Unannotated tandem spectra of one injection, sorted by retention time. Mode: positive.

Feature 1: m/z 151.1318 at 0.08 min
masses = np.array([118.0748,120.0818,128.0201,132.0034,134.0963,135.1041,136.1064,137.1109,151.1313])
heights = np.array([4.1,9.0,6.9,4.3,17.5,100.0,21.5,4.6,25.5])

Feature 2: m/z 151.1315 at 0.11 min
masses = np.array([120.0798,134.0966,135.1041,136.1064,151.1309])
heights = np.array([9.5,35.6,100.0,13.2,18.0])

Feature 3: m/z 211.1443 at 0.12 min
masses = np.array([122.9463,125.9814,144.0002,154.0694,155.0790,167.0103,184.1544,187.1453,199.1141,209.1967,211.1443])
heights = np.array([13.5,12.2,12.2,10.5,5.0,12.6,10.9,8.5,18.1,8.7,100.0])

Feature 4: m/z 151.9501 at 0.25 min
masses = np.array([105.9659,107.9598,120.0812,134.0966,135.1038,136.1079,150.1271])
heights = np.array([5.7,4.3,4.7,27.0,83.5,18.3,100.0])

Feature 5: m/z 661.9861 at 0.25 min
masses = np.array([151.9474,276.0053,286.0135,342.9271,347.7832,368.8816,450.9869,453.8867,467.5172,478.8943,508.8507,540.0087,575.8992,577.7538,578.8019,579.4197,598.1074,602.0466,608.9515,612.8818,622.0323,633.0183,640.9875,641.5340,642.1693,646.8124,654.7223,656.9546,659.9855,660.1108])
heights = np.array([7.8,4.5,9.1,7.6,5.7,8.5,4.2,8.5,10.2,5.5,5.5,6.1,8.5,4.8,6.6,5.8,8.8,6.0,5.1,5.8,5.5,5.8,8.1,7.9,4.5,6.1,4.9,4.0,100.0,8.5])

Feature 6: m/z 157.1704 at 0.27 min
masses = np.array([94.0206,97.9643,98.8963,98.9735,100.9893,103.0224,106.9940,112.0273,112.9924,113.0218,114.0256,121.0315,131.0003,132.0002,140.1454,141.0281,149.0095,157.1695])
heights = np.array([6.6,4.4,4.6,4.7,5.4,36.1,4.6,100.0,7.6,6.5,6.9,6.6,22.8,4.6,9.6,5.2,4.8,10.2])

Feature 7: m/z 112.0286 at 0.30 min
masses = np.array([95.0208,96.0066,96.0258,97.0132,109.9851,110.0577])
heights = np.array([33.6,52.1,43.1,40.4,35.6,100.0])

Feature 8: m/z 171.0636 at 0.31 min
masses = np.array([96.9642,100.0017,106.0020,106.0675,109.9455,110.9410,112.0274,113.0368,122.0958,125.9635,127.9592,132.0001,134.0630,134.9524,134.9915,135.0634,136.0760,136.9596,137.0202,138.0261,138.9750,142.9608,143.0655,149.9594,152.0381,152.0702,153.0834,155.0408,155.0764,156.9906,157.9621,158.9592,169.0923,171.0631])
heights = np.array([6.6,6.9,7.0,5.8,6.2,3.7,8.0,7.8,6.9,6.0,6.3,7.2,5.1,4.0,4.4,4.7,5.7,6.3,5.9,8.2,7.0,6.3,5.9,5.3,8.2,38.9,8.0,6.1,3.7,7.5,4.6,4.3,4.5,100.0])

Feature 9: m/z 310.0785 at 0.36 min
masses = np.array([59.0120,100.9907,109.0999,110.9746,113.0345,128.9841,131.0015,146.9964,149.0116,152.0161,154.0201,155.1137,159.0250,162.0251,173.0092,174.0383,175.0263,177.0095,191.0245,192.9993,197.0414,201.0097,203.0248,211.0112,217.0966,219.0185,219.0627,220.0284,221.0334,237.0267,237.0591,238.0333,239.0426,240.0530,243.0285,255.0395])
heights = np.array([13.9,20.9,12.7,13.1,14.3,30.4,81.8,33.3,14.6,12.9,12.4,15.2,44.9,16.9,43.5,100.0,33.3,14.1,32.9,17.7,12.4,14.8,19.8,15.2,16.0,45.8,13.1,17.3,38.2,43.2,17.1,21.1,28.7,12.7,13.3,13.9])

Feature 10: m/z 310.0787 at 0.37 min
masses = np.array([100.9922,112.9901,113.0324,118.9998,128.9850,129.9872,131.0019,137.0455,146.9974,147.0334,149.0097,152.0580,153.0558,159.0266,165.0053,173.0115,173.0471,174.0380,174.9890,175.0263,185.0359,189.8421,191.0208,191.0561,193.0072,198.0596,205.0580,208.0239,209.0332,219.0174,221.0304,225.0055,237.0293,255.0476,281.0238,305.0255])
heights = np.array([18.8,13.1,11.4,10.8,31.9,16.9,54.4,23.4,34.6,13.1,16.7,12.2,12.0,38.0,11.8,51.1,14.8,100.0,11.0,46.4,11.8,13.7,31.7,13.7,13.5,12.0,13.5,12.0,33.5,43.0,27.0,11.8,99.6,14.1,14.5,13.1])

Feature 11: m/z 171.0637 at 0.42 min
masses = np.array([90.9007,95.0144,96.0785,100.9653,107.0681,110.9736,111.9916,113.0556,120.0223,121.9904,122.0629,123.0676,124.0255,124.0764,125.0137,125.0766,125.9856,130.0501,130.9641,131.0096,132.0043,132.0459,134.0199,134.0610,135.0194,135.0611,137.0411,140.0042,152.0694,153.0730,154.0521,156.0768,168.0406,169.0431,169.0948,171.0620])
heights = np.array([3.4,4.3,4.2,4.1,5.3,4.0,3.4,12.0,3.6,4.4,5.6,3.7,6.8,4.6,4.6,3.6,3.7,4.3,4.3,3.9,8.2,5.5,5.3,15.3,4.2,4.6,3.6,3.6,18.4,4.7,4.5,5.0,4.4,4.5,3.5,100.0])

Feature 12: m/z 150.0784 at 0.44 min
masses = np.array([94.0391,95.0747,96.9465,102.0299,106.0101,106.0634,108.0464,109.0541,109.0977,110.0331,112.9926,118.0247,119.0322,119.0678,120.0549,120.0781,133.0287,133.0485,133.0956,134.0456,134.0965,135.0240,135.1027,136.1088,139.0567,142.1528,147.0298,148.0693,150.0755])
heights = np.array([4.8,4.9,4.6,7.5,8.0,6.3,5.1,4.8,5.6,5.4,5.1,5.7,6.2,18.0,5.1,15.8,5.9,10.5,4.5,4.6,55.0,4.8,100.0,23.3,6.2,5.3,5.7,4.5,55.0])

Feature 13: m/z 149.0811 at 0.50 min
masses = np.array([106.0034,106.0676,108.0766,108.9856,113.0641,120.0813,123.0257,124.0388,128.0493,129.0196,130.9596,131.0439,131.0706,134.0966,135.1043,136.1090,146.0422])
heights = np.array([9.4,4.6,5.0,4.6,4.2,5.2,5.3,4.1,5.9,6.5,4.6,4.2,8.2,31.9,100.0,15.3,5.2])

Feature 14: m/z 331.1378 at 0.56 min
masses = np.array([98.9754,105.0309,130.9994,134.9986,136.9340,151.0117,171.0627,175.0021,175.0283,177.0024,177.0613,178.0132,185.8842,188.0585,195.1184,201.0677,202.0708,208.0727,212.0445,220.9785,243.0253,257.0403,261.0314,271.2483,275.0506,283.0592,289.2536,291.0809,299.0494,301.0741,311.0759,313.2137,329.0834,329.1482,329.1917,329.2495])
heights = np.array([9.1,12.7,30.2,11.5,11.7,9.6,15.6,13.9,12.2,28.8,100.0,12.5,10.3,12.7,18.5,16.3,10.1,12.5,14.4,15.1,9.8,10.8,12.0,10.6,10.1,21.1,12.7,10.8,14.1,9.4,11.3,10.1,14.9,12.2,10.1,14.4])

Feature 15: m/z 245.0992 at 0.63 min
masses = np.array([105.0717,111.0543,120.0802,124.0854,125.0724,126.9527,148.1130,154.0733,156.0147,158.0322,159.0521,166.0851,168.0690,171.1169,179.0694,181.0576,181.0968,182.1048,185.0277,187.0544,191.0451,203.0225,204.0162,204.9639,205.1463,205.9909,207.1350,208.0239,215.1480,219.0215,223.0187,224.1316,226.1772,229.0623,243.0815,245.0981])
heights = np.array([10.4,11.3,40.0,16.0,13.0,10.2,12.0,35.6,13.4,18.1,12.3,19.7,11.1,11.6,17.4,9.5,100.0,9.7,11.8,15.7,16.0,10.4,14.8,17.4,15.7,11.8,10.2,11.3,15.5,14.1,11.6,13.9,10.2,25.5,48.9,64.4])

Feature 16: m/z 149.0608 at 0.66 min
masses = np.array([87.0080,96.0142,98.9893,110.9725,120.0809,125.0405,132.0021,134.0954,135.1036,136.1070])
heights = np.array([6.0,4.6,4.1,5.2,14.7,4.7,4.8,30.2,100.0,13.2])

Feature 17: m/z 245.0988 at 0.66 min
masses = np.array([91.0526,105.9323,107.0476,120.0802,124.0942,125.0705,127.9593,138.0565,144.0504,145.9652,146.9720,153.0632,157.0730,166.0876,167.0901,169.0354,169.1053,170.0953,176.1044,180.1683,181.0565,181.0958,182.0989,184.9520,187.0528,189.1353,201.0621,201.9662,202.9965,205.0105,211.0401,225.1906,233.0528,235.0776,243.0797,245.0998])
heights = np.array([14.6,8.0,22.3,48.4,13.9,22.8,14.1,10.1,8.0,17.4,11.3,15.0,11.5,27.9,10.6,7.7,12.4,14.1,11.0,13.9,12.4,100.0,26.8,8.9,9.6,12.9,12.2,10.8,10.1,8.5,9.4,12.7,8.2,14.8,85.9,65.7])

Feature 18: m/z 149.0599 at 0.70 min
masses = np.array([92.0492,93.0691,106.0041,118.0681,119.0728,120.0819,124.0100,125.0205,132.0082,134.0969,135.1033,136.1072])
heights = np.array([11.6,6.6,6.3,5.6,8.6,14.7,4.8,4.6,13.1,39.0,100.0,22.9])

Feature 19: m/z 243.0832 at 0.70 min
masses = np.array([98.0599,103.0518,105.0432,114.0588,114.9618,120.0814,122.9750,125.0679,126.0507,152.0137,153.0682,153.0978,154.0744,166.0827,167.0772,178.9949,181.0958,182.0056,182.0995,182.9788,183.0892,184.9682,194.1052,200.0870,202.9545,203.0311,205.0238,205.8591,219.0245,227.0791,227.2171,243.0841])
heights = np.array([10.1,18.1,11.9,8.3,10.1,8.9,6.4,14.1,11.3,11.1,9.5,13.1,12.7,32.6,10.5,7.8,100.0,10.7,11.3,7.2,6.2,6.6,8.7,13.3,7.4,7.6,12.1,6.2,11.5,10.5,12.3,65.8])

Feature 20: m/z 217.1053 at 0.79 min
masses = np.array([98.9774,103.0275,112.9921,114.0354,128.9811,144.0408,146.0301,157.0555,160.1155,164.9130,168.0458,174.9903,175.0231,181.1553,184.0965,187.0255,195.0322,198.1799,200.1966,206.0623,215.1246,217.1033])
heights = np.array([5.4,11.3,11.5,9.8,7.3,7.9,12.3,11.5,7.7,6.1,8.0,11.3,5.4,6.3,11.5,9.0,8.6,6.3,9.0,8.6,7.3,100.0])

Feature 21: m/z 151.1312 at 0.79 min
masses = np.array([104.0542,105.0554,107.0472,107.0660,107.0845,108.0816,110.0060,110.9746,112.0232,116.0483,118.0658,118.9954,120.0809,124.0720,130.0728,132.0027,134.0568,134.0950,135.1035,136.1079,149.0736,151.1306])
heights = np.array([5.0,5.5,10.6,6.6,5.3,6.0,4.1,5.5,6.8,6.6,5.4,6.3,30.3,4.2,6.5,5.8,4.6,39.9,100.0,18.6,4.6,26.1])

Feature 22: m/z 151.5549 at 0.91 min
masses = np.array([88.0114,90.9785,105.0717,106.0757,107.0495,109.9913,114.9958,115.9989,116.9289,120.0399,120.0814,122.0849,124.0210,127.0176,128.0200,133.0907,134.0967,135.1031,136.1070,149.1173,150.0228])
heights = np.array([4.3,6.9,8.5,6.3,7.2,5.0,7.9,9.0,5.6,4.9,17.4,8.0,4.1,7.0,7.8,4.9,35.7,100.0,19.8,4.0,4.6])

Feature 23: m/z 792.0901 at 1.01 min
masses = np.array([171.0622,172.0645,437.5177,569.4692,644.0084,644.9943])
heights = np.array([100.0,17.5,4.0,4.8,24.6,4.8])

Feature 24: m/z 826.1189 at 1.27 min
masses = np.array([146.0599,188.0694,189.0750,205.0972,206.1011,207.1050,337.1066,348.9455,351.9969,399.9465,483.5302,492.3620,502.0003,508.7874,518.9153,540.0101,558.0119,575.9178,586.7430,622.0269,622.4520,622.8443,623.0252,702.4567,767.9950])
heights = np.array([7.5,32.3,8.9,28.8,10.8,4.8,5.1,6.1,4.6,4.2,4.1,4.2,4.6,4.4,4.3,7.7,5.1,4.2,5.3,100.0,4.9,5.5,17.4,4.5,4.3])

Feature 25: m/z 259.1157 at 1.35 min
masses = np.array([94.9949,106.0634,120.0854,126.0907,142.1196,155.0838,171.0621,178.0454,182.0913,191.0202,195.9810,197.9333,213.0819,219.1038,219.2157,221.0938,224.1433,238.0250,242.0860,256.9572,257.0939,257.2465,259.1155])
heights = np.array([23.4,41.6,31.2,34.4,38.3,52.6,48.7,28.6,20.8,29.2,31.2,37.7,39.6,20.8,29.9,38.3,31.2,39.0,25.3,14.9,23.4,34.4,100.0])

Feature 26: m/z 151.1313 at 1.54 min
masses = np.array([94.0652,103.0516,108.0546,108.0857,117.0581,118.0679,119.0409,119.0800,120.0798,121.0623,121.0864,121.1017,122.0607,123.0874,128.0132,132.0020,134.0250,134.0967,134.9985,135.1039,136.1015,142.0911,148.1080,151.1306])
heights = np.array([11.1,6.5,11.1,11.9,11.1,14.8,12.8,10.7,19.4,9.5,10.3,7.3,11.3,7.9,8.9,18.0,13.6,38.3,6.1,100.0,6.3,12.8,8.1,32.0])

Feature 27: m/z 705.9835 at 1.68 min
masses = np.array([193.9969,251.0609,294.0287,301.9818,303.9355,353.9113,363.0866,375.0147,385.4654,393.9317,411.0030,435.9664,461.5119,515.9095,522.0210,549.9557,561.8298,565.9224,575.0776,582.0235,582.7775,593.0074,602.0239,603.0036,603.0378,617.9617,618.9219,622.0303,625.9924,638.8195,641.8411,644.0054,645.0215,646.0075,657.2909,705.9763])
heights = np.array([12.8,13.7,12.3,11.2,13.0,9.8,15.1,9.4,9.4,14.2,9.6,9.8,8.9,12.1,8.2,13.5,9.8,10.7,12.3,11.4,8.9,11.4,15.1,8.0,10.3,12.8,7.8,34.9,11.2,8.0,8.9,100.0,19.2,11.4,10.5,49.1])

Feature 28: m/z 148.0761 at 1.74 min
masses = np.array([55.0684,76.9872,88.0114,106.0068,115.9433,120.0877,121.0777,131.0006,134.0942,135.1041,135.1305,137.0458,137.0785,146.0542])
heights = np.array([5.7,11.9,12.6,11.9,15.1,15.6,11.5,10.3,92.4,100.0,12.8,12.6,6.7,8.3])

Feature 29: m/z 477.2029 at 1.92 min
masses = np.array([167.1182,197.1295,219.1096,225.0977,235.0763,239.0208,245.9314,251.0355,253.0840,271.0976,272.0943,273.0965,281.0796,283.1041,284.1078,289.0998,290.1001,299.0915,299.1450,300.0936,302.1323,317.1009,318.0968,319.0945,332.9029,375.1108,377.0009,380.7168,428.0201,447.5484,454.5435,455.5492,477.2035])
heights = np.array([4.1,4.2,10.7,5.4,15.6,4.0,4.0,4.6,15.7,17.2,7.4,4.4,32.2,100.0,15.0,9.4,4.2,47.8,4.0,6.2,4.0,21.8,5.0,4.2,4.1,4.2,5.0,4.9,5.6,4.5,4.1,5.7,9.5])

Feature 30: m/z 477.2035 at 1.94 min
masses = np.array([271.0967,280.0951,281.0808,282.0828,283.1037,284.1053,299.0920,300.0956,317.1003,477.2001])
heights = np.array([5.3,9.5,15.5,5.1,100.0,5.4,23.8,4.7,17.4,8.3])

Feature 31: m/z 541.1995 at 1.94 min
masses = np.array([283.1044,284.1078,299.0678,317.0785,335.0894,342.0448,345.0741,346.0772,363.0851])
heights = np.array([100.0,16.7,18.5,31.9,22.8,5.2,23.5,5.4,18.1])

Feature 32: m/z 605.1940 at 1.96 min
masses = np.array([107.0453,115.0875,147.0490,224.0033,254.0020,255.0974,261.1266,280.0948,281.0986,282.0954,293.0362,299.0697,300.0802,301.1107,317.0817,335.0877,342.2451,345.0750,346.0791,346.1479,347.0695,347.1594,350.0689,360.0438,363.0837,364.0821,392.0140,407.1425,409.0907,410.1513,410.6530,411.1681,430.6716,461.0414,559.1783,560.1897])
heights = np.array([11.3,11.5,11.3,12.8,13.6,12.1,27.7,100.0,22.4,12.5,11.9,53.8,24.5,12.8,54.9,39.2,10.9,46.4,17.9,11.3,11.5,11.9,13.0,11.1,37.2,12.8,11.3,10.9,19.8,27.0,28.7,10.9,11.3,10.9,17.0,14.1])

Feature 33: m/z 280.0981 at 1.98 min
masses = np.array([107.0474,126.0237,138.0283,144.9953,145.0216,149.0270,155.0738,156.0817,164.0094,175.0066,185.9274,193.0338,194.0245,197.1257,201.0478,213.0104,219.1133,223.0036,225.0978,228.0365,234.1141,235.0707,236.0731,238.1417,242.0488,243.1119,246.1187,249.1095,251.0734,258.1197,260.0674,261.1203,262.1241,263.0672,271.0907,280.0956])
heights = np.array([15.4,22.5,21.1,17.5,18.2,27.0,17.5,20.0,25.3,27.7,25.6,16.8,15.1,20.3,16.1,24.9,29.5,18.2,22.1,19.3,21.1,18.6,21.4,18.2,17.9,23.9,26.7,16.8,20.7,25.3,15.4,15.4,21.4,16.8,16.1,100.0])

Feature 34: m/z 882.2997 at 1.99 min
masses = np.array([153.0655,272.9420,274.9480,285.1185,299.0763,316.0737,317.0566,317.0673,317.0800,319.0483,325.0520,331.0695,333.0519,335.0854,336.0841,337.0465,361.0461,362.0626,378.0808,380.0750,381.0767,428.1107,488.1536,491.5893,494.1873,540.5663,575.1470,576.1540,577.1530,602.0013,622.0496,622.1826,623.1773,684.2932,687.4300,688.4360])
heights = np.array([15.1,13.1,13.1,14.6,16.3,32.3,22.4,15.6,24.3,15.1,15.1,15.8,19.9,13.1,16.1,19.5,34.5,55.2,15.3,100.0,39.4,13.1,13.1,14.1,33.1,15.1,51.8,39.2,23.8,14.4,15.6,56.7,18.7,15.3,28.0,21.9])

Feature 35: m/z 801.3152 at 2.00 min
masses = np.array([261.1191,280.0959,280.8167,281.1015,282.0992,283.1036,284.1045,299.0679,315.0511,317.0769,318.0821,321.0849,333.0373,335.0546,335.0887,345.0745,345.2857,346.0818,363.0844,364.0937,410.1517,410.6562,411.1535,411.6582,497.0184,540.2128,540.7148,541.1929,541.7145,542.1955,543.2119,559.1877,560.9760,605.1932,606.1953,607.2087])
heights = np.array([5.6,100.0,6.1,7.7,7.3,77.2,13.4,40.6,5.8,52.4,14.4,5.8,8.3,6.0,24.5,87.0,6.8,31.0,77.2,22.7,33.8,52.3,14.9,8.8,6.9,8.1,24.3,25.0,6.7,14.2,9.7,26.3,5.8,38.0,18.5,15.3])

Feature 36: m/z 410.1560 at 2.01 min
masses = np.array([98.0588,136.0713,161.0031,170.0485,175.0020,181.0186,197.1298,216.0596,217.0817,219.1156,222.0655,235.0652,237.1232,241.0096,280.0965,281.1012,282.0907,283.1059,288.9319,289.1079,290.1409,299.0694,300.0671,313.1712,317.0796,323.1674,323.2211,329.0981,335.0992,341.2321,343.2806,347.0981,349.1537,362.0444,363.0827,391.0572])
heights = np.array([10.8,11.2,10.8,11.8,9.5,13.5,15.9,11.8,9.7,14.4,14.6,11.6,10.2,13.7,100.0,23.9,11.2,10.8,10.8,10.2,14.6,13.1,9.7,10.6,18.0,12.0,12.3,9.7,12.5,13.1,11.4,11.0,12.0,10.6,12.9,13.5])

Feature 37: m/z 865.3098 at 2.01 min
masses = np.array([299.0729,305.0815,306.3202,317.0802,318.0711,335.0829,336.0862,345.0743,346.0811,346.2554,347.0224,347.0804,349.0251,349.0979,363.0814,363.1851,364.0958,367.0716,380.0803,382.1161,409.0461,559.1816,560.1840,560.2264,567.1728,603.1757,604.1377,605.1904,605.2878,606.1943,607.1971,608.2621,609.2072,624.1883,625.2274,626.1465])
heights = np.array([41.6,7.0,7.0,24.5,6.9,6.1,5.7,100.0,19.2,5.3,6.1,21.6,6.4,5.4,48.1,5.7,9.7,6.2,6.1,5.7,8.1,16.4,7.3,10.9,6.6,11.7,6.4,78.5,8.1,28.9,10.8,5.7,5.8,6.3,6.4,5.8])

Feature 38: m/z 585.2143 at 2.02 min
masses = np.array([109.0374,131.0027,191.0697,193.9937,212.0675,214.9873,243.1144,263.1239,279.1051,280.0949,281.0978,286.9564,299.0740,305.0836,306.1008,315.0583,317.0789,325.0878,325.2171,329.0967,343.1015,347.0965,350.0691,371.1034,386.1337,389.1002,391.1123,393.9659,410.1508,429.1374,458.1658,468.5199,565.2061,566.1971,583.2097,585.2080])
heights = np.array([13.9,13.4,14.6,12.2,13.1,12.9,13.9,12.9,16.2,26.8,13.6,14.1,21.4,25.8,13.9,12.4,28.4,16.9,12.9,15.5,36.2,13.6,13.6,13.6,15.5,16.9,12.4,13.6,13.1,19.5,21.1,15.0,17.6,20.0,50.7,100.0])

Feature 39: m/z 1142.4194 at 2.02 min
masses = np.array([317.0747,336.0909,362.0638,363.0714,364.0670,380.0748,381.0796,398.0780,559.1882,622.1779,623.1846,624.1826,882.3013,883.2972])
heights = np.array([5.6,7.4,71.6,11.5,8.6,84.8,11.3,7.5,8.5,100.0,35.4,8.3,14.3,13.0])

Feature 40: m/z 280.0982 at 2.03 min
masses = np.array([98.0588,107.0516,108.0538,117.0172,126.0231,127.0872,136.0735,144.9977,147.0346,153.0483,154.0819,155.0838,162.0300,165.0379,166.0141,172.0266,187.0254,196.9798,201.0450,203.0536,212.0734,219.0272,235.0774,240.1114,241.0467,243.0183,247.0564,253.0926,254.0433,254.9482,255.0562,257.1008,261.1224,269.0532,278.1816,280.0951])
heights = np.array([6.8,16.0,7.0,8.9,8.3,7.3,20.8,7.0,8.3,11.1,8.2,6.8,8.5,10.7,7.5,8.3,6.8,7.1,6.8,9.9,9.4,8.2,9.2,10.1,10.3,7.4,7.0,6.8,6.4,8.9,8.1,8.1,23.4,7.5,8.2,100.0])

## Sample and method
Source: Actinomyces sp. XH001
Instrument: maXis
Material: biofilm extract
Title: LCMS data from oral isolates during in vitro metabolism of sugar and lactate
